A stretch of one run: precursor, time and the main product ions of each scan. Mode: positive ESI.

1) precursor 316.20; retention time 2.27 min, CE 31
(102.08 : 999),(123.09 : 213),(184.08 : 66),(128.18 : 43)

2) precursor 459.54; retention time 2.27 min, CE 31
(450.64 : 999),(443.28 : 620),(446.04 : 618),(156.16 : 613),(368.15 : 469),(426.96 : 236),(393.80 : 202),(445.13 : 183),
(377.18 : 165),(450.00 : 158),(412.26 : 150),(395.37 : 134),(438.20 : 99),(439.29 : 98),(341.31 : 84),(421.83 : 82),
(413.22 : 78),(349.19 : 58),(459.87 : 55),(157.09 : 55),(358.49 : 49),(441.21 : 45)

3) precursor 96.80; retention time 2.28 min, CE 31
(79.15 : 999),(69.01 : 745),(55.06 : 387),(97.16 : 121),(67.24 : 47)

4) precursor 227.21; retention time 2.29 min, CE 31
(209.16 : 999),(100.17 : 65)

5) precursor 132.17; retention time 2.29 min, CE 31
(86.13 : 999)

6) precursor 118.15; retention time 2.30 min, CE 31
(72.23 : 999)

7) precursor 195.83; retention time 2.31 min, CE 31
(164.00 : 999),(177.07 : 72),(178.08 : 55)

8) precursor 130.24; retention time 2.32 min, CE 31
(74.11 : 999),(130.17 : 417),(57.09 : 180)

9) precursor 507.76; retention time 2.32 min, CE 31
(484.48 : 999),(495.78 : 489),(225.20 : 392),(464.76 : 301),(485.48 : 100),(450.80 : 84),(489.81 : 76),(415.12 : 75),
(446.28 : 72),(466.06 : 68),(208.11 : 55),(394.70 : 55),(226.19 : 46)

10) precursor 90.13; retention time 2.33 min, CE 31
(72.10 : 999),(61.99 : 322),(59.18 : 41)

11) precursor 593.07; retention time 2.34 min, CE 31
(581.08 : 999),(506.16 : 261),(243.11 : 180),(575.39 : 155),(574.61 : 104),(215.28 : 81),(506.92 : 53),(512.36 : 45),
(528.32 : 41)

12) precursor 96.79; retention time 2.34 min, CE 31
(79.17 : 999),(69.07 : 981),(55.17 : 377),(67.22 : 84),(96.88 : 48)

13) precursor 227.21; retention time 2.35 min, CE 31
(209.17 : 999),(100.13 : 62)

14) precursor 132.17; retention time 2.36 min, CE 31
(86.12 : 999)

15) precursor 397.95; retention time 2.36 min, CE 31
(391.66 : 999),(353.94 : 891),(339.73 : 843),(385.70 : 618),(318.37 : 532),(156.21 : 276),(358.72 : 228),(255.35 : 163),
(157.15 : 142),(252.25 : 138),(253.57 : 94),(355.05 : 92),(304.34 : 86),(254.69 : 84),(327.24 : 82),(334.32 : 77),
(386.50 : 72),(387.73 : 66),(362.69 : 64),(345.04 : 55),(379.53 : 53),(348.62 : 53)

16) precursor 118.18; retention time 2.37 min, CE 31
(72.11 : 999)

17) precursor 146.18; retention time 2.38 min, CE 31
(85.10 : 999),(127.05 : 703),(86.08 : 198),(128.09 : 185),(129.13 : 164),(99.08 : 81),(103.14 : 61)

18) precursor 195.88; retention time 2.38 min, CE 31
(163.97 : 999),(177.10 : 41)

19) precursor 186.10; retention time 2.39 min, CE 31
(167.05 : 999),(110.08 : 766),(169.05 : 698),(168.16 : 379),(170.08 : 312),(139.10 : 168),(123.21 : 157),(157.05 : 151),
(140.13 : 122),(149.11 : 99),(143.16 : 99),(141.09 : 93),(153.98 : 91),(111.09 : 82),(126.08 : 80),(151.17 : 73),
(158.16 : 62),(120.10 : 60),(95.09 : 60),(85.05 : 59),(138.13 : 51),(153.08 : 48)

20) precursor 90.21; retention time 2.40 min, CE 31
(72.02 : 999),(61.97 : 391),(61.09 : 107),(58.15 : 45)

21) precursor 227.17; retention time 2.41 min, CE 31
(209.16 : 999),(100.14 : 59)

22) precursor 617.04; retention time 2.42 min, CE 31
(555.35 : 999),(549.18 : 721),(604.82 : 696),(549.91 : 368),(543.18 : 319),(599.02 : 306),(607.13 : 262),(592.74 : 249),
(185.11 : 171),(543.88 : 164),(574.44 : 149),(587.31 : 147),(586.70 : 137),(593.49 : 128),(598.10 : 120),(607.86 : 99),
(415.30 : 97),(314.11 : 66),(581.21 : 65),(572.76 : 64),(558.67 : 61),(587.96 : 60)

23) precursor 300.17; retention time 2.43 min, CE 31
(283.14 : 999)

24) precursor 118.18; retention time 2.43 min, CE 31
(72.10 : 999)

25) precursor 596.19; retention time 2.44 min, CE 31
(460.57 : 999),(501.78 : 694),(502.39 : 345),(487.80 : 317),(488.47 : 234),(452.38 : 229),(525.93 : 199),(493.41 : 93),
(492.75 : 86),(527.05 : 82),(583.30 : 76),(403.88 : 55),(394.69 : 53),(527.92 : 52),(585.80 : 41),(479.01 : 41)

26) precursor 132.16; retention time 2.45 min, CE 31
(86.25 : 999)

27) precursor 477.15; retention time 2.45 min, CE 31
(460.61 : 999),(394.73 : 331),(452.38 : 315),(403.85 : 256),(341.40 : 244),(438.45 : 222),(380.85 : 184),(462.02 : 157),
(395.46 : 150),(443.48 : 140),(215.09 : 139),(467.96 : 115),(169.15 : 98),(463.08 : 85),(434.39 : 82),(249.24 : 73),
(330.87 : 55),(350.02 : 54),(459.48 : 53),(250.18 : 51),(385.97 : 50),(466.80 : 50)

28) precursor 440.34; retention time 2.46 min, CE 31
(223.13 : 999),(152.13 : 352),(224.13 : 119)

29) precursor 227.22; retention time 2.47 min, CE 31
(209.20 : 999),(100.13 : 51)

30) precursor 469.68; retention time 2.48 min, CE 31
(448.87 : 999),(457.54 : 299),(189.05 : 86),(402.40 : 85),(416.30 : 64),(446.28 : 59),(442.80 : 54)

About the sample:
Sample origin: Rattus norvegicus
Acquired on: Thermo Q Exactive Orbitrap
Method: positive mode, reversed phase C18-PFP
Material: brain tissue
Sample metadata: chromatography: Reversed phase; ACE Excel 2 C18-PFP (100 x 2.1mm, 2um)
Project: Cocaine administration and withdrawal
Accession: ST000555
